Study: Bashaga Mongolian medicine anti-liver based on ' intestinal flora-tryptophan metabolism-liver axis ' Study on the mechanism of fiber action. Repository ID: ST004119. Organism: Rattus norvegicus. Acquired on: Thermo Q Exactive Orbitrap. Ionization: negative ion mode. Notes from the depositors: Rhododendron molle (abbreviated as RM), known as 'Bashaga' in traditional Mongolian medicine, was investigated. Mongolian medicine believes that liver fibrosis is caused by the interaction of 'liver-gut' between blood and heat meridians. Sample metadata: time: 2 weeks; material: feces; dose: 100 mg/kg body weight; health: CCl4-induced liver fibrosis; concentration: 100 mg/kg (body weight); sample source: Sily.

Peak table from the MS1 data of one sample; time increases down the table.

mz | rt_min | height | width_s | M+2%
339.1224 | 1.49 | 4.4e4 | 9 | -
183.9697 | 1.52 | 5.4e5 | 8 | -
469.0512 | 1.52 | 5.2e5 | 11 | -
346.0101 | 1.52 | 5.2e5 | 8 | -
303.9207 | 1.52 | 5.0e5 | 15 | -
424.0312 | 1.52 | 4.2e5 | 6 | -
122.8928 | 1.52 | 3.8e5 | 8 | -
125.8719 | 1.52 | 3.3e5 | 8 | -
315.0807 | 1.52 | 3.2e5 | 8 | -
102.0546 | 1.52 | 3.2e5 | 8 | -
157.8617 | 1.52 | 3.0e5 | 11 | -
270.9586 | 1.52 | 2.8e5 | 13 | -
306.9987 | 1.52 | 2.8e5 | 15 | -
217.9306 | 1.52 | 2.1e5 | 11 | -
267.9441 | 1.52 | 2.1e5 | 13 | -
236.0341 | 1.52 | 2.1e5 | 11 | -
237.9383 | 1.52 | 2.0e5 | 11 | -
196.0277 | 1.52 | 2.0e5 | 13 | -
446.1775 | 1.52 | 1.9e5 | 8 | -
381.1082 | 1.52 | 1.8e5 | 13 | -
245.0334 | 1.52 | 1.8e5 | 8 | -
331.0454 | 1.52 | 1.7e5 | 6 | -
234.9333 | 1.52 | 1.6e5 | 8 | -
232.0464 | 1.52 | 1.6e5 | 6 | -
225.0609 | 1.52 | 1.6e5 | 15 | -
308.8845 | 1.52 | 1.5e5 | 13 | -
201.9802 | 1.52 | 1.5e5 | 15 | -
143.8640 | 1.52 | 1.4e5 | 17 | -
227.9598 | 1.52 | 1.4e5 | 8 | -
349.0187 | 1.52 | 1.3e5 | 8 | -
379.0208 | 1.52 | 1.3e5 | 8 | -
246.9882 | 1.52 | 1.2e5 | 11 | -
168.0323 | 1.52 | 1.2e5 | 11 | -
342.1301 | 1.52 | 1.1e5 | 8 | -
286.0601 | 1.52 | 1.1e5 | 11 | -
123.9007 | 1.52 | 1.0e5 | 17 | -
159.8589 | 1.52 | 9.9e4 | 8 | -
315.9799 | 1.52 | 9.8e4 | 13 | -
313.9494 | 1.52 | 9.6e4 | 6 | -
242.0513 | 1.52 | 9.5e4 | 13 | -
260.1247 | 1.52 | 9.5e4 | 13 | -
255.0287 | 1.52 | 9.2e4 | 11 | -
232.0933 | 1.52 | 8.9e4 | 11 | -
316.0703 | 1.52 | 8.5e4 | 11 | -
272.9742 | 1.52 | 8.3e4 | 13 | -
192.0870 | 1.52 | 8.2e4 | 11 | -
202.0824 | 1.52 | 8.1e4 | 11 | -
258.9782 | 1.52 | 8.0e4 | 13 | -
334.1253 | 1.52 | 7.6e4 | 11 | -
333.0591 | 1.52 | 7.5e4 | 11 | -
285.9633 | 1.52 | 7.2e4 | 8 | -
210.0435 | 1.52 | 6.8e4 | 11 | -
261.0725 | 1.52 | 6.8e4 | 13 | -
318.0149 | 1.52 | 6.3e4 | 8 | -
296.9243 | 1.52 | 6.2e4 | 13 | -
233.9459 | 1.52 | 6.2e4 | 6 | -
178.8831 | 1.52 | 5.7e4 | 15 | -
307.9148 | 1.52 | 5.7e4 | 11 | -
212.0226 | 1.52 | 5.6e4 | 17 | -
312.1199 | 1.52 | 5.6e4 | 8 | -
157.4853 | 1.52 | 5.1e4 | 11 | -
116.9309 | 1.52 | 3.9e4 | 71 | -
185.0116 | 1.56 | 5.1e5 | 8 | -
193.0345 | 1.56 | 4.2e5 | 11 | -
210.0070 | 1.56 | 3.3e5 | 9 | -
231.0173 | 1.56 | 2.4e5 | 9 | -
288.9524 | 1.56 | 2.3e5 | 13 | -
182.0118 | 1.56 | 1.9e5 | 11 | -
256.0495 | 1.56 | 1.8e5 | 8 | -
240.0179 | 1.56 | 1.7e5 | 13 | -
162.0761 | 1.56 | 1.7e5 | 11 | -
259.0126 | 1.56 | 1.6e5 | 11 | -
324.0932 | 1.56 | 1.5e5 | 9 | -
167.9962 | 1.56 | 1.3e5 | 11 | -
188.0015 | 1.56 | 1.3e5 | 15 | -
274.0132 | 1.56 | 1.3e5 | 11 | -
347.0180 | 1.56 | 1.3e5 | 11 | -
394.0203 | 1.56 | 1.2e5 | 11 | -
143.0338 | 1.56 | 1.2e5 | 19 | -
277.9728 | 1.56 | 1.1e5 | 15 | -
273.1454 | 1.56 | 9.6e4 | 13 | -
229.9978 | 1.56 | 9.2e4 | 15 | -
276.0292 | 1.56 | 8.4e4 | 9 | -
723.1505 | 1.56 | 7.8e4 | 9 | -
157.0607 | 1.56 | 7.0e4 | 19 | -
122.9745 | 1.56 | 7.0e4 | 9 | -
229.0381 | 1.56 | 6.8e4 | 11 | -
323.9781 | 1.56 | 6.7e4 | 15 | -
240.0542 | 1.56 | 6.7e4 | 13 | -
270.0653 | 1.56 | 6.6e4 | 19 | -
235.0026 | 1.56 | 6.3e4 | 13 | -
280.1036 | 1.56 | 5.8e4 | 13 | -
321.1301 | 1.56 | 5.8e4 | 28 | -
302.0547 | 1.56 | 5.5e4 | 9 | -
175.0714 | 1.56 | 5.3e4 | 17 | -
264.9609 | 1.56 | 5.2e4 | 15 | -
228.0620 | 1.56 | 5.0e4 | 8 | -
250.0931 | 1.56 | 5.0e4 | 26 | -
272.0452 | 1.56 | 4.9e4 | 15 | -
116.9233 | 1.56 | 3.8e4 | 57 | -
171.0053 | 1.56 | 3.2e4 | 8 | -
294.0394 | 1.56 | 3.1e4 | 13 | -
182.9959 | 1.59 | 5.3e5 | 11 | -
315.0138 | 1.59 | 5.2e5 | 11 | -
199.0273 | 1.59 | 5.0e5 | 9 | -
170.9958 | 1.59 | 3.9e5 | 9 | -
113.0231 | 1.59 | 2.7e5 | 19 | -
258.0561 | 1.59 | 2.6e5 | 11 | -
195.0502 | 1.59 | 2.4e5 | 17 | -
195.0072 | 1.59 | 1.8e5 | 11 | -
375.0606 | 1.59 | 1.7e5 | 9 | -
248.9705 | 1.59 | 1.7e5 | 8 | -
253.0133 | 1.59 | 1.5e5 | 19 | -
178.0711 | 1.59 | 1.5e5 | 11 | -
303.9522 | 1.59 | 1.4e5 | 6 | -
262.9606 | 1.59 | 1.4e5 | 15 | -
180.0327 | 1.59 | 1.2e5 | 13 | -
211.0007 | 1.59 | 1.2e5 | 11 | -
221.0772 | 1.59 | 1.1e5 | 6 | -
210.9911 | 1.59 | 1.1e5 | 8 | -
137.8906 | 1.59 | 1.1e5 | 15 | -
343.1232 | 1.59 | 1.0e5 | 11 | -
347.0748 | 1.59 | 9.8e4 | 6 | -
223.0024 | 1.59 | 9.0e4 | 9 | -
272.0620 | 1.59 | 8.6e4 | 13 | -
242.0336 | 1.59 | 8.1e4 | 13 | -
181.0707 | 1.59 | 8.1e4 | 9 | -
321.9623 | 1.59 | 6.8e4 | 13 | -
164.0376 | 1.59 | 6.5e4 | 9 | -
244.1662 | 1.59 | 6.2e4 | 6 | -
270.0288 | 1.59 | 6.0e4 | 11 | -
330.1304 | 1.59 | 5.8e4 | 8 | -
426.1249 | 1.59 | 5.7e4 | 11 | -
326.9799 | 1.59 | 5.6e4 | 9 | -
187.0715 | 1.59 | 5.6e4 | 15 | -
275.1247 | 1.59 | 5.3e4 | 21 | -
259.0657 | 1.59 | 5.1e4 | 9 | -
361.0719 | 1.59 | 4.8e4 | 11 | -
122.0234 | 1.59 | 4.8e4 | 26 | -
200.9721 | 1.59 | 4.8e4 | 11 | -
209.0229 | 1.59 | 4.7e4 | 8 | -
428.1666 | 1.59 | 4.5e4 | 11 | -
260.0773 | 1.59 | 4.4e4 | 11 | -
299.9849 | 1.59 | 3.5e4 | 19 | -
149.0444 | 1.63 | 3.8e5 | 15 | -
237.9332 | 1.63 | 2.3e5 | 11 | -
126.9037 | 1.63 | 2.1e5 | 15 | -
131.0337 | 1.63 | 2.1e5 | 17 | -
309.8869 | 1.63 | 1.9e5 | 11 | -
237.0182 | 1.63 | 1.9e5 | 17 | -
311.8839 | 1.63 | 1.7e5 | 11 | -
204.0870 | 1.63 | 1.4e5 | 23 | -
277.9041 | 1.63 | 1.2e5 | 8 | -
152.9946 | 1.63 | 1.2e5 | 11 | -
171.9455 | 1.63 | 1.1e5 | 15 | -
291.9522 | 1.63 | 9.6e4 | 11 | -
231.9674 | 1.63 | 9.1e4 | 17 | -
267.0291 | 1.63 | 8.3e4 | 15 | -
239.9303 | 1.63 | 7.7e4 | 11 | -
170.0448 | 1.63 | 7.7e4 | 17 | -
136.9086 | 1.63 | 7.4e4 | 23 | -
221.0230 | 1.63 | 7.3e4 | 21 | -
400.1468 | 1.63 | 7.1e4 | 17 | -
293.9678 | 1.63 | 6.7e4 | 9 | -
286.9533 | 1.63 | 6.6e4 | 11 | -
285.0284 | 1.63 | 6.4e4 | 13 | -
313.8810 | 1.63 | 5.4e4 | 13 | -
132.0654 | 1.63 | 5.2e4 | 11 | -
442.0991 | 1.63 | 4.8e4 | 17 | -
317.0644 | 1.63 | 4.5e4 | 11 | -
257.0335 | 1.63 | 4.4e4 | 11 | -
253.0497 | 1.63 | 3.2e4 | 13 | -
222.8292 | 1.66 | 3.5e5 | 13 | -
169.0166 | 1.66 | 3.2e5 | 15 | -
224.8263 | 1.66 | 2.9e5 | 11 | -
247.9621 | 1.66 | 2.8e5 | 15 | -
179.0010 | 1.66 | 2.7e5 | 11 | -
189.8571 | 1.66 | 1.1e5 | 19 | -
201.9198 | 1.66 | 1.0e5 | 17 | -
336.1676 | 1.66 | 6.4e4 | 9 | -
323.1456 | 1.66 | 6.4e4 | 9 | -
179.9962 | 1.66 | 5.7e4 | 13 | -
195.0325 | 1.66 | 5.5e4 | 17 | -
264.0722 | 1.66 | 5.2e4 | 11 | -
206.9962 | 1.66 | 4.4e4 | 15 | -
176.0918 | 1.66 | 4.3e4 | 11 | -
308.0985 | 1.70 | 5.3e5 | 11 | -
188.9967 | 1.70 | 4.2e5 | 6 | -
484.0155 | 1.70 | 2.1e5 | 9 | -
380.9239 | 1.70 | 2.0e5 | 13 | -
407.0960 | 1.70 | 2.0e5 | 9 | -
344.9472 | 1.70 | 1.8e5 | 9 | -
382.9208 | 1.70 | 1.7e5 | 9 | -
459.0445 | 1.70 | 1.7e5 | 11 | -
284.9470 | 1.70 | 1.4e5 | 8 | -
300.0392 | 1.70 | 1.2e5 | 13 | -
173.0558 | 1.70 | 1.0e5 | 13 | -
346.9443 | 1.70 | 9.5e4 | 15 | -
431.1039 | 1.70 | 9.4e4 | 8 | -
205.0281 | 1.70 | 8.8e4 | 11 | -
